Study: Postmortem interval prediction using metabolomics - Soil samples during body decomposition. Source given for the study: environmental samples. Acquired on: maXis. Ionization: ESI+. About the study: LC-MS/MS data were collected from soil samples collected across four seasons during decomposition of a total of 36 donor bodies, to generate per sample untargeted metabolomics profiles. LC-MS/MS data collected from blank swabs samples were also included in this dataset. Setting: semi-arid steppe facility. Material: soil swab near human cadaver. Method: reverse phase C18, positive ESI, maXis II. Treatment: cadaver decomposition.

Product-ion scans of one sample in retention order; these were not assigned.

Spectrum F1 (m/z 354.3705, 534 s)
strong (>30%): 352.350 354.376
medium (5-30%): 98.986 120.884 164.153 170.161 173.132 183.144 184.169 196.127 222.063 245.192 279.231 283.313 284.287 285.289 338.258 352.219

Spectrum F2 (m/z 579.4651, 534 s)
strong (>30%): 123.122 179.139 185.150 240.189 241.201 265.247 277.217 285.243 295.227 296.215 298.253 323.298 561.454 562.454 576.452 577.426 577.462 579.473

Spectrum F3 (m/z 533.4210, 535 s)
strong (>30%): 533.424
medium (5-30%): 110.105 111.084 121.105 177.127 207.205 233.176 247.166 275.197 277.210 339.278 350.328 432.389 515.413 516.411 516.443 531.375 531.416

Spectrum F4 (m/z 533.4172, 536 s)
strong (>30%): 277.220 531.397 533.417
medium (5-30%): 92.060 95.084 115.042 119.086 121.101 137.123 149.112 262.252 277.193 317.278 441.355 515.391 526.064 530.442 531.450

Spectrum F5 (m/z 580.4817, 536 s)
strong (>30%): 240.189 241.201 277.215 295.221 298.236 323.289 561.453
medium (5-30%): 151.109 185.131 267.261 283.218 285.245 297.231 316.240 324.294 561.505 577.417 578.462

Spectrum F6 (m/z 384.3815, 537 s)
strong (>30%): 384.377
medium (5-30%): 107.077 115.131 141.161 159.045 159.114 184.160 185.158 198.220 228.138 241.142 247.208 264.225 364.328 366.374 382.145 382.329

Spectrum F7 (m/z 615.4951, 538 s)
strong (>30%): 615.495
medium (5-30%): 94.066 145.098 157.099 177.156 235.204 261.223 309.364 313.265 314.268 331.193 337.276 359.265 391.297 597.475 613.405 613.442 613.499

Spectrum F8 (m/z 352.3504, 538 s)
strong (>30%): 352.346
medium (5-30%): 88.116 185.881 198.181 220.082 222.051 237.081 263.213 284.298 333.261 333.292 334.181 350.253

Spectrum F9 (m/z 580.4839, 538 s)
strong (>30%): 189.114 277.219 283.219 285.236 339.289 561.451 562.448 578.464 580.481
medium (5-30%): 240.199 259.192 295.228 547.441 559.460 563.467 577.423 578.425 578.500

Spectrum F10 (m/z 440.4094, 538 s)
strong (>30%): 202.178
medium (5-30%): 101.072 174.142 184.167 185.175 202.114 207.206 239.229 242.275 267.164 270.275 284.208 333.338 334.249 352.348 367.309 421.290 422.438

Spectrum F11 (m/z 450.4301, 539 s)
strong (>30%): 186.182 450.428
medium (5-30%): 164.107 186.125 187.183
weak (<5%): 145.116 158.954 163.955 168.189 205.185 228.031 238.143 247.231 316.242 336.227 408.346 435.382 448.379

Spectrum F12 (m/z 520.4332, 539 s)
strong (>30%): 238.177 520.436
medium (5-30%): 169.085 182.112 210.185 239.181 256.177 256.194 502.419
weak (<5%): 97.101 109.031 109.067 168.107 236.160 242.240 252.152 257.194 261.220

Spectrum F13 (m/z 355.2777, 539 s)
strong (>30%): 353.359 355.282
medium (5-30%): 118.081 125.088 184.130 184.175 241.239 244.219 246.212 261.236 284.299 285.305 297.177 340.255 353.291

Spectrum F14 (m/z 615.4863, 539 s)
strong (>30%): 615.490
medium (5-30%): 229.225 266.220 313.204 321.283 333.191 335.261 341.329 344.274 361.237 403.349 408.305 439.377 597.436 598.507 612.526 613.419 613.467

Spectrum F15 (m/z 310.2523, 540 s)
strong (>30%): 310.248
medium (5-30%): 107.086 210.082 256.171 274.179 275.176 275.201 293.219 308.140 308.246 308.279

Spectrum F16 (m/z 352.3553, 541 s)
strong (>30%): 352.352
medium (5-30%): 88.117 184.169 222.052 240.216 247.252 262.226 350.171 350.201 350.291 350.348
weak (<5%): 121.087 198.190 245.221 268.895 333.160 335.324

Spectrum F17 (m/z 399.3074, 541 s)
strong (>30%): 399.310
medium (5-30%): 125.131 165.118 175.091 199.095 251.189 326.289 329.270 356.338 384.311 397.330 397.361

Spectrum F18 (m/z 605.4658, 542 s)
strong (>30%): 184.139 241.170 351.252 587.334 587.473 589.477 602.450 602.515 603.447
medium (5-30%): 94.071 113.135 168.086 174.137 227.210 277.212 323.225 589.520 602.432

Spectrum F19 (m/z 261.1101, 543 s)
strong (>30%): 261.108
weak (<5%): 193.120 213.072

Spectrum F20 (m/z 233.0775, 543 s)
strong (>30%): 233.075
medium (5-30%): 190.142

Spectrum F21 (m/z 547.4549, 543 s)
strong (>30%): 95.090 189.112 195.139 203.170 211.201 212.194 237.144 263.202 263.238 291.171 291.215 292.180 319.221 320.234 337.103 545.393 545.438
medium (5-30%): 296.236

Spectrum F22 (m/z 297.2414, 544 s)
strong (>30%): 163.138 176.150 279.231
medium (5-30%): 107.052 121.107 149.063 153.133 169.155 170.141 171.116 183.135 200.206 233.214 243.171 251.135 251.230 253.184 277.214

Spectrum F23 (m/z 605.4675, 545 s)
strong (>30%): 605.471
medium (5-30%): 602.463 603.452
weak (<5%): 185.124 260.213 261.220 277.224 285.243 311.255 313.268 351.247 351.274 365.141 587.460 602.498 602.529 603.168 603.527

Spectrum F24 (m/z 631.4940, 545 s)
strong (>30%): 629.479 631.489
medium (5-30%): 179.149 227.136 277.216 293.216 299.237 337.104 337.270 339.259 339.294 351.236 611.473 613.452 614.482 615.480 628.438 629.415

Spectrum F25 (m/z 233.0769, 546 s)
strong (>30%): 233.076
medium (5-30%): 136.059 216.047

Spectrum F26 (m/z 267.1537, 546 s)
strong (>30%): 93.068 141.119 155.106 174.117 207.133 223.191 223.210 251.196

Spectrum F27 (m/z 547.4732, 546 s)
strong (>30%): 547.467
medium (5-30%): 96.093 97.101 197.061 218.160 233.168 245.220 246.218 265.250 269.202 275.179 308.229 313.253 320.206 339.267
weak (<5%): 123.111 263.140 264.151

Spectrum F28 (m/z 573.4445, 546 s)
strong (>30%): 573.453
medium (5-30%): 95.074 95.088 279.227 293.210 295.214 300.236 337.101 556.482
weak (<5%): 96.086 109.100 213.164 233.185 261.098 265.181 272.223 280.233 554.473

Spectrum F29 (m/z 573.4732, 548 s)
strong (>30%): 105.062 137.128 159.121 165.122 187.151 198.190 269.221 279.241 284.252 290.217 293.179 303.272 319.228 337.267 338.096 471.307 557.461 571.432

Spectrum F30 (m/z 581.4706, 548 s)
strong (>30%): 285.239 353.267 563.467
medium (5-30%): 183.139 251.205 278.208 279.228 280.240 281.247 295.224 297.233 313.258 325.233 339.286 564.356 564.407 564.475 579.492

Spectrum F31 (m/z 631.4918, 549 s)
strong (>30%): 631.483
medium (5-30%): 313.277 337.277 339.293 351.239 629.473
weak (<5%): 229.143 239.189 268.126 290.167 293.218 319.122 323.293 339.263 432.380 591.475 615.472 629.352

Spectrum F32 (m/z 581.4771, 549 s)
strong (>30%): 99.039 277.210 285.237 353.254 563.466 564.464 579.495
medium (5-30%): 244.167 251.235 266.245 277.180 279.241 280.253 297.219 299.251 313.272 325.230 340.268

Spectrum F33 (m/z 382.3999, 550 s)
strong (>30%): 382.402
medium (5-30%): 312.310 312.318 313.334
weak (<5%): 79.054 146.117 149.063 158.157 161.094 175.112 177.171 248.089 262.123 279.295 282.218 312.268 324.322 380.276

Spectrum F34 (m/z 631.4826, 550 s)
strong (>30%): 629.472 631.480
medium (5-30%): 227.128 277.217 279.229 361.275 613.482 615.517 629.376
weak (<5%): 195.100 240.177 281.149 339.234 347.205 349.236 377.261 519.366 628.404

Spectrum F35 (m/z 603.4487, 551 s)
strong (>30%): 113.096 291.190 317.163 319.199 365.117 589.485 600.503 601.449 601.483
medium (5-30%): 125.080 137.135 159.113 193.162 244.146 248.186 292.148 443.381 587.468

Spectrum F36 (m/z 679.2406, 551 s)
strong (>30%): 337.100 365.131
medium (5-30%): 338.115 366.140 675.528 676.451 676.519 676.573 677.541
weak (<5%): 100.103 189.117 252.206 283.274 285.237 337.271 350.327 367.145 394.268

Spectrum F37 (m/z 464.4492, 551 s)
strong (>30%): 200.196 464.454
medium (5-30%): 109.102 112.078 137.131 182.186 186.195 201.205 223.058 224.141 333.184 351.188 363.372 398.189 421.369 447.417 462.381 462.443

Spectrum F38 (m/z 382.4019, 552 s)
strong (>30%): 382.404
medium (5-30%): 247.241 312.320
weak (<5%): 97.054 123.057 127.076 164.119 178.185 180.169 213.111 235.091 243.179 261.272 327.322 338.315 353.322 363.310 380.364

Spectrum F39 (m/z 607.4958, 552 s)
strong (>30%): 589.479 590.502 605.458
medium (5-30%): 224.184 235.211 251.200 295.218 311.237 323.263 323.292 325.251 339.270 339.296 354.272 590.438 590.485 604.445 607.500

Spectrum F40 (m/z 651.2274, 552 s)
strong (>30%): 337.108 338.104
medium (5-30%): 214.136 335.254 337.008 337.045 339.112 339.285 351.235 393.260 598.709 599.493 617.512 635.499 647.503 648.494 649.494
weak (<5%): 631.533

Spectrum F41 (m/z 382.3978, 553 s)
strong (>30%): 312.326 382.398
medium (5-30%): 159.126 172.153 189.162 336.247 367.276 380.287 380.395

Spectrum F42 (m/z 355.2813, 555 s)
strong (>30%): 355.281
medium (5-30%): 97.104 121.104 213.172 229.133 243.128 262.217 263.233 285.151 307.243 311.173 317.234 338.302 353.250 353.326 353.363
weak (<5%): 118.084

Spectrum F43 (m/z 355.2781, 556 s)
strong (>30%): 355.277
medium (5-30%): 244.233 279.249 295.190 297.243 353.265 353.371

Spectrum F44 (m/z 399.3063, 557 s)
strong (>30%): 399.303
medium (5-30%): 95.086 163.072 339.116 379.378 397.290
weak (<5%): 394.840

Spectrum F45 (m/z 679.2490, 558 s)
strong (>30%): 365.133 366.141
medium (5-30%): 283.258 337.105 338.110 365.040 367.149 393.258 675.482 676.447 676.524 677.523
weak (<5%): 95.082 150.821 221.153 394.269 677.467 677.587

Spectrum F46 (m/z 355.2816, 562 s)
strong (>30%): 355.281
medium (5-30%): 139.128 238.276 246.237 337.342 353.325 353.350
weak (<5%): 248.242

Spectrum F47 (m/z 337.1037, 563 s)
strong (>30%): 337.104
weak (<5%): 154.802 225.039 254.198 296.144 321.319 335.190

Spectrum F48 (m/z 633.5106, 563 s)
strong (>30%): 277.222 339.291 351.253 615.493 631.490 633.507
medium (5-30%): 147.121 175.151 227.106 277.190 278.221 283.261 323.301 335.249 377.265 616.506 619.528 630.483

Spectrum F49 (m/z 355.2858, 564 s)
strong (>30%): 355.283
medium (5-30%): 100.052 105.065 153.098 159.091 353.254 353.368

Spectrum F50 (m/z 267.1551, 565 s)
strong (>30%): 267.153
medium (5-30%): 135.119 171.117 197.154 223.976 250.129

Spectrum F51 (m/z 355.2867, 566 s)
strong (>30%): 355.284
medium (5-30%): 152.019 268.250 279.222 295.195 309.172
weak (<5%): 168.158 245.217 353.185

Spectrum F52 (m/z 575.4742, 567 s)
strong (>30%): 575.475
medium (5-30%): 189.111 319.224 573.454
weak (<5%): 97.104 107.085 133.105 213.154 263.187 263.226 265.251 277.214 295.228 313.278 320.225 365.136 405.349 560.475

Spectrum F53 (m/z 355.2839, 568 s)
strong (>30%): 355.282
medium (5-30%): 89.061 184.175 185.173 279.227 339.282 353.207 353.345

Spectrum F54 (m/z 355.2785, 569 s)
strong (>30%): 193.200 257.186 309.255

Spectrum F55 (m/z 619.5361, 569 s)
strong (>30%): 601.514 602.514 619.529
medium (5-30%): 95.087 121.104 189.165 227.162 227.194 261.217 283.259 323.280 339.287 527.489 528.483 601.456 603.480 604.447 617.503

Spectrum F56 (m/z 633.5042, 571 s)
strong (>30%): 631.491 633.505
medium (5-30%): 277.211 279.229 283.256 321.243 337.264 339.264 340.298 351.368 353.253 378.265 617.488 617.523 618.535 631.405
weak (<5%): 163.150 352.300

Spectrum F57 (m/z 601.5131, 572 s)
strong (>30%): 601.517
medium (5-30%): 95.087 98.103 121.108 165.123 189.163 205.201 227.183 269.226 271.201 297.241 303.267 319.197 319.226 343.717 365.126 375.326 599.506

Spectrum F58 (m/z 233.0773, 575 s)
strong (>30%): 233.074
medium (5-30%): 189.097

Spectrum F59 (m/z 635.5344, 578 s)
strong (>30%): 283.230 339.284 353.273 617.508 618.502 632.491 633.496
medium (5-30%): 97.102 122.106 229.152 279.239 283.263 284.265 285.274 323.291 340.291 354.277 355.253

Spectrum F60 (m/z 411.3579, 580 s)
strong (>30%): 411.353
medium (5-30%): 107.079 111.057 123.086 171.101 186.119 203.130 271.133 282.118 327.911 393.350 395.288 409.318
weak (<5%): 135.117 225.160 281.733 354.652 391.404
